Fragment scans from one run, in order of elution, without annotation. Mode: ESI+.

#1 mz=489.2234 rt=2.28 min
489.2254/100
232.9844/30
377.0981/13
294.9935/11
148.8862/10
250.9972/9
217.0222/3
295.0101/2
146.8713/2
195.0368/1
321.0305/1

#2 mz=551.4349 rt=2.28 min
295.1944/100
551.4347/80
491.2289/44
533.4690/13
185.0794/9
313.1921/8
184.0808/8
319.1880/5
184.0720/5
313.2096/5
549.6902/4

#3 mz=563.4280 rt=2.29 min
563.4279/100
339.2496/17
504.2593/2
522.3636/2
503.2019/2
545.3745/1
503.2636/1
311.2181/1
59.0627/1

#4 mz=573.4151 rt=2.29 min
573.4160/100
453.1844/22
195.0360/19
513.2211/8
453.2011/6
541.3909/6
513.3403/5
513.1868/2
116.9702/2

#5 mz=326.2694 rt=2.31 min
308.2598/100
326.2733/83
307.9879/56
264.2764/46
285.2405/41
282.2845/20
132.1116/18
116.9642/17
126.0567/14
95.0808/12
79.0730/11
93.0826/8
69.0743/7
141.1037/5

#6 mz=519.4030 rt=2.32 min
519.4031/100
501.3896/27
460.2497/16
195.0391/13
459.2049/11
502.2204/9
367.2695/5
517.6693/3
195.1396/2

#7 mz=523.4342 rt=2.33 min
523.4398/100
184.0733/86
505.4236/43
505.3531/34
104.1063/32
506.3604/21
487.4097/18
469.4151/14
184.0880/13
185.0765/12
125.0011/11
340.2963/11
463.2106/9
195.0383/7
521.7341/6
501.7969/5
345.2858/5
111.0403/5
428.7139/5
129.0574/5
506.3737/4
125.0160/4

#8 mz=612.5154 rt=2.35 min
577.4808/100
595.4993/99
559.4719/92
449.2586/52
552.3661/33
435.3472/30
391.3570/28
405.3732/27
612.5159/21
525.3724/15
279.2296/14
449.2879/13
523.4448/10
277.2202/9
541.4653/8
417.3552/7
530.3805/7
546.3524/6
375.3642/5
319.2577/5
471.3154/5
457.0078/5

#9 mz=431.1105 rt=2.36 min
237.0827/100
195.0366/79
116.9672/19
134.9805/10
152.9862/6
410.2861/4
177.0262/4

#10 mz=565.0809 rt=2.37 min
371.0552/100
195.0351/28
329.0101/18
565.0840/13
310.9937/7
353.0445/5
116.9669/4
268.9439/4

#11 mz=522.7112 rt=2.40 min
184.0735/100
504.3304/20
104.1048/11
506.3631/7
504.4128/7
86.0970/5

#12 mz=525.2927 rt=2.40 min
184.0732/100
507.3643/41
185.0758/28
104.1083/21
124.9996/7
342.3087/5
105.1117/5
523.7206/5
86.0982/4

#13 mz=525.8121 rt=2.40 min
184.0731/100
507.3634/50
185.0762/28
104.1077/25
125.0002/10
105.1103/6
86.0978/6
342.3099/6

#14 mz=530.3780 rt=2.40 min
530.3790/100
471.3050/56
427.2762/15
341.3037/7
184.0723/5
161.0177/4
470.3185/2
104.1086/2

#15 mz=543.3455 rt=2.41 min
543.3449/100
506.3619/16
104.1082/9
513.8104/6
506.2971/5
459.2194/4
341.3067/3
447.2156/2
162.9459/2
240.1013/2
86.0982/2
477.2310/1
504.8107/1
484.2708/1
447.2887/1
323.2258/1
541.6238/1
236.9850/1
503.2477/1
541.6631/1
203.0408/1
346.0146/1

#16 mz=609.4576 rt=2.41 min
609.4628/100
415.2042/17
86.0992/16
184.0715/13
524.3731/12
104.1066/5
538.3835/5
198.0935/4
599.3643/3
415.2203/3
185.0734/1

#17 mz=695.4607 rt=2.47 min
554.3378/100
695.4700/42
580.5390/20
104.1083/10
562.3215/8
605.1938/7
635.3019/6
661.2194/5
262.0805/4
487.2838/3

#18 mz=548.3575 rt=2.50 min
548.3579/100
489.2956/35
488.2823/8
433.1563/8
489.2749/7
104.1073/5
488.3166/4
489.3311/3
488.2974/3
489.4240/3
232.9857/1
86.0965/1

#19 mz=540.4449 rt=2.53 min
540.4493/100
523.4250/65
480.2037/34
133.0881/11
482.3203/9
327.1979/8
89.0619/7
505.2623/6
329.3098/5
505.4192/4
420.2113/4
163.1119/3
59.0742/3
59.0834/2

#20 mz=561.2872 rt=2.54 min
561.2913/100
459.2226/28
520.2582/21
59.0619/16
479.1909/14
520.2783/12
501.2597/9
559.4999/6
195.0356/5
321.2187/5
477.2321/4
459.1644/4
232.9906/3
543.1909/3

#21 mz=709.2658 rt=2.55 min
709.2730/100
427.0096/92
324.9069/11
445.0264/9
232.9859/5
146.8729/4

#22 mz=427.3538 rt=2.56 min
427.3568/100
165.0898/45
217.0150/15
205.1272/10
203.1086/10
149.0956/9
177.0919/8
203.1465/8
83.0845/8
69.0719/8
345.2860/6
289.2186/6
121.1020/6
137.1010/4
163.1113/4
191.1005/3
57.0744/3
109.1024/2
367.1709/2
247.1700/2
191.1697/2

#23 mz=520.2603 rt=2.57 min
377.0887/100
520.2579/94
321.0273/81
503.2319/71
479.1993/68
479.2295/42
433.1532/34
464.2800/24
459.2482/24
459.2021/18
503.2173/12
136.9330/10
147.0234/7
502.3248/6
459.2300/6
184.0846/4
165.0315/4

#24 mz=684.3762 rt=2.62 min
684.3699/100
643.3149/68
639.3129/14
661.3222/9
583.2513/8
638.3056/5
219.1754/3
582.2458/3

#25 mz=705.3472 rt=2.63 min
705.3442/100
69.0463/22
184.0731/5
645.3237/5
469.1106/3
581.2380/3
664.2621/2
637.3272/2
645.3403/2
675.2420/1
581.6462/1

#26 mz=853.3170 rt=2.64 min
853.3174/100
659.2870/68
217.0181/30

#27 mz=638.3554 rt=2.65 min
582.2476/100
526.1851/31
581.2442/20
525.1817/12
337.0248/10
393.0872/8
394.0908/7
470.1219/6
338.0285/6
469.1180/4

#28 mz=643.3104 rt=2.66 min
582.2399/100
643.3096/67
526.1862/63
337.0263/36
581.2491/26
393.0889/26
470.1190/23
525.1816/21
338.0264/21
469.1169/19
394.0916/18
638.3090/9
583.2368/8
581.2272/7
147.1180/5
239.0540/4
525.1476/4
338.0483/3
583.2701/3
527.2104/3
295.1106/3

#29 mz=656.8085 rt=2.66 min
639.3113/100
637.3051/95
583.2520/30
581.2443/26
656.8132/14
582.2481/10
654.3336/9
527.1885/8
648.3003/5
393.0892/4
640.3267/4
525.1899/4
337.0277/3
469.1118/3

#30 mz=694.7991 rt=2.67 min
579.5362/100
581.2498/39
637.3138/38
694.8043/23
656.2847/20

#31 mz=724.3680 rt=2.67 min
724.3773/100
581.2408/13
638.3147/11
88.0793/9

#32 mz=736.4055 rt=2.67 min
736.4131/100
100.1136/13
714.2728/2
659.3203/2
637.3396/2
488.1165/2
467.1512/2
660.3022/1

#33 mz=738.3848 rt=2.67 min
738.3935/100
637.3093/71
581.2424/36
525.1807/12
102.0930/10
659.2916/8
102.1275/4
337.0229/3
393.1056/3
736.3004/2

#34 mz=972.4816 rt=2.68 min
637.3069/100
654.3333/27
972.4854/19
581.2449/13

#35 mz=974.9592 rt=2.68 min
637.3049/100
974.9543/82
659.2875/76
581.2471/19
654.3300/13
966.4543/4
525.1842/3

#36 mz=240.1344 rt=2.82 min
127.0862/100
85.0427/76
195.1248/30
198.0851/27
195.0311/18
116.9689/9
84.0861/4

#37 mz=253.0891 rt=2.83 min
195.0352/100
116.9681/67
59.0631/48
253.0925/13
134.9782/9
114.9539/4

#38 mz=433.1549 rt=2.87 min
377.0922/100
433.1523/86
321.0298/55
238.9995/30
238.0905/12
239.0167/11
195.0352/11
116.9661/10
244.9958/8
310.9185/8
83.0593/6
239.0922/6
312.9651/5
415.3575/4
397.3253/4
373.0378/4
134.9762/3
321.0546/3

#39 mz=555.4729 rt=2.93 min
372.0997/100
555.4689/91
356.0732/88
355.0696/39
59.0645/34
371.1005/32
266.9969/30
282.0705/24
281.0492/23
538.1558/17
267.9957/17
207.0331/13
282.0493/11
223.0661/11
224.0631/10
249.9856/8
225.0626/7
73.0536/7

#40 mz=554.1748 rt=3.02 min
371.1010/100
355.0711/88
223.0627/31
554.1823/26
281.0495/22
267.0032/22
207.0313/14
369.9611/8
341.0234/7
297.0786/6
519.1423/6
73.0493/5
537.1487/5
149.0454/3

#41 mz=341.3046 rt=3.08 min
341.3090/100
323.2263/38
281.2505/36
59.0640/21
296.9657/18
57.0833/18
263.2370/17
67.0600/12
59.0729/8
85.0630/3

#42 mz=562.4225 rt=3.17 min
217.0176/100
562.4213/80
218.0205/30
368.2879/8
502.2858/6
367.2808/5
104.1095/5

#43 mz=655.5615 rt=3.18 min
638.3057/100
655.5654/98
219.1751/67
582.2391/49
582.2860/46
165.0959/25
59.0624/18
638.3401/14
311.2144/11
310.1751/11
581.2347/10
526.2976/9
219.1909/9
638.2765/5
311.1248/4
59.0843/3

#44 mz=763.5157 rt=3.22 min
763.5144/100
727.5414/35
653.5017/29
309.2119/24
635.4918/17
401.2607/13
383.2494/11
419.2216/7
419.2354/5
475.3060/3
690.4711/2
327.2264/2
580.3919/1
579.4543/1
184.0743/1
705.4559/1

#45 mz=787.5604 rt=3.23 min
787.5646/100
443.2660/91
727.5393/34
309.2110/19
383.2488/9
653.4957/9
635.4913/6
401.2560/4
184.0700/3
503.1933/3

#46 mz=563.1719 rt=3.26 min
563.1748/100
533.1633/22
117.0095/17
481.2200/8
210.9900/2
89.0182/2
378.2731/1
371.0540/1

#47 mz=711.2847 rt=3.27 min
427.0116/100
711.2850/68
324.9058/11
445.0265/10

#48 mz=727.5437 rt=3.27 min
667.5190/100
443.2686/21
607.4847/12
727.5427/9
445.0244/6
323.2242/5
309.2076/4

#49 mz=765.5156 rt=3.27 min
705.4681/100
705.3184/4
705.5174/3

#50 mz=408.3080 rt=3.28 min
250.1785/100
221.1743/88
266.1715/29
81.0214/15
362.2978/15
220.1692/14
326.2310/13
307.2490/13
195.0356/9
334.3011/8
164.1034/8
206.1529/8
179.1308/7
214.1568/7
222.1812/7
362.3184/5
192.1432/5
116.9706/5
178.1175/5
94.0280/5
150.0916/3

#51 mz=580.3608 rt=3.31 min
195.0360/100
134.9777/18
386.2184/11
116.9675/7
562.2369/7
460.1681/6

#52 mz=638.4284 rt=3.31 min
582.2806/100
638.4235/56
526.2177/21
354.1978/20
353.1802/17
582.2369/15
59.0618/8
354.1810/6
67.0555/5
165.0271/4

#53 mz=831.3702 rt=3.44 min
831.3680/100
619.0182/24
637.3514/17
195.0349/12
813.0316/5
813.0558/5
195.0458/4
442.9933/3
441.9824/3
636.0253/3
353.1929/2

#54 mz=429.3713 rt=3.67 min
371.0575/100
429.3671/72
165.0897/30
195.0374/22
235.0775/11
412.2998/10
116.9682/8
235.0640/7

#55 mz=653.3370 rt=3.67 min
597.2166/100
541.1557/40
409.0584/18
597.2587/16
485.1006/16
369.1884/15
447.1800/9
385.1644/8
409.0915/7
329.0948/7
273.0295/4
541.1915/3

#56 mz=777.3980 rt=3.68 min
704.3101/100
760.3636/80
777.4007/63
760.3986/32
704.3481/19
163.1101/17
648.2653/15
648.2520/14
760.4207/13
486.1440/10
583.2379/10
542.2016/10
592.1808/8
656.3389/6
486.1210/5
219.1698/4

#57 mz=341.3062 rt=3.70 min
341.3013/100
281.2495/14
214.9541/14
152.0624/12
259.0604/11
323.2113/9
247.0533/7
59.0658/7
228.0902/4
167.0837/3
127.0835/3

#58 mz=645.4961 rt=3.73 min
645.5033/100
184.0717/57
627.4897/13
609.4866/5

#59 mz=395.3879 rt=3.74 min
395.3891/100
201.0483/46
377.3732/14
195.0470/10
219.0603/7
137.1382/6
123.1133/5
140.9845/4
310.0633/4
293.0091/4
57.0750/4
149.1373/3

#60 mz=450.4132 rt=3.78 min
433.3917/100
347.3172/79
329.3088/24
89.0612/20
349.2402/18
433.1735/16
195.0338/13
151.0978/12
256.1665/12
433.1550/12
60.0845/10
59.0641/10
116.9694/8
57.0716/7
347.3467/6
154.0847/5
151.0917/5
84.0829/4

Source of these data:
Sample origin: Homo sapiens
Study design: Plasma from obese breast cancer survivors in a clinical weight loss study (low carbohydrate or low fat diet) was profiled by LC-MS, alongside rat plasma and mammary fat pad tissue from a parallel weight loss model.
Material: plasma
Method: QTOF positive mode
Study: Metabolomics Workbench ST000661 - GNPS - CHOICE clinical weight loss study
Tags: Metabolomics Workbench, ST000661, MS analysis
